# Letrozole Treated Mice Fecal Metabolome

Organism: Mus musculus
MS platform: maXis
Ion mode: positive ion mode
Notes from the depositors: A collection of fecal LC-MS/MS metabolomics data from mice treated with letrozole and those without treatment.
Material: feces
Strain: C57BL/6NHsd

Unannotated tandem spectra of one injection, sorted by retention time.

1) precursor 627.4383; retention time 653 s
Ion m/z|abundance
117.0865|807
175.1293|999
233.1733|845
365.1310|331
389.2483|797
429.2745|303
447.2932|817
505.3284|642
563.3749|453
621.4180|528

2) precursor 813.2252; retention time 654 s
Ion m/z|abundance
117.0880|812
133.0823|270
157.1186|555
175.1296|999
215.1511|194
233.1703|339
291.2165|203
810.8975|256
811.2488|242
813.2286|213

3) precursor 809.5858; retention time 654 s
Ion m/z|abundance
115.0724|434
117.0867|999
133.0828|300
157.1204|492
175.1287|769
197.1124|212
233.1715|753
283.1735|148
291.2170|377
349.2528|161

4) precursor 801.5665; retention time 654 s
Ion m/z|abundance
117.0874|480
157.1184|906
175.1308|999
186.1202|517
233.1716|957
447.2861|390
621.4227|423
737.5005|410
799.5403|539
799.8624|605

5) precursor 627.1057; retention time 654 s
Ion m/z|abundance
117.0866|999
175.1307|597
186.1208|236
233.1721|378
291.2147|275
389.2443|334
447.2931|396
505.3361|317
563.3726|380
621.4166|354

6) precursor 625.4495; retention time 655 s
Ion m/z|abundance
117.0840|402
157.1191|582
175.1290|732
226.9470|477
233.1714|690
389.2513|639
447.2871|906
505.3340|497
563.3793|599
621.4173|999

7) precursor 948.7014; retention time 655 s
Ion m/z|abundance
117.0886|740
157.1185|432
159.1337|506
175.1285|999
215.1404|498
233.1740|985
244.1626|428
291.2185|512
407.2958|340
948.6937|763

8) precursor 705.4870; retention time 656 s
Ion m/z|abundance
115.0715|62
117.0870|142
157.1181|64
175.1289|123
233.1715|129
291.2141|68
365.1341|999
366.1355|237
621.4242|49
623.4005|41

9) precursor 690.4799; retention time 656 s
Ion m/z|abundance
117.0873|825
157.1208|588
175.1290|999
186.1194|248
233.1737|687
405.2456|220
407.2906|213
417.2598|243
447.2846|254
679.4550|310

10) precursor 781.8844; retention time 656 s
Ion m/z|abundance
115.0714|363
117.0880|896
118.0889|309
157.1197|565
175.1299|999
177.1041|301
197.1118|274
233.1707|927
234.1746|307
291.2075|298

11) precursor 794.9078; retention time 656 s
Ion m/z|abundance
99.0754|291
115.0699|258
117.0882|655
157.1190|608
175.1306|999
186.1211|209
233.1714|839
255.1536|212
291.2194|232
737.5126|220

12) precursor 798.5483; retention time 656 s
Ion m/z|abundance
99.0770|249
115.0714|318
117.0865|999
157.1187|591
175.1299|827
233.1705|646
291.2124|477
407.2971|203
447.2891|267
679.4590|220
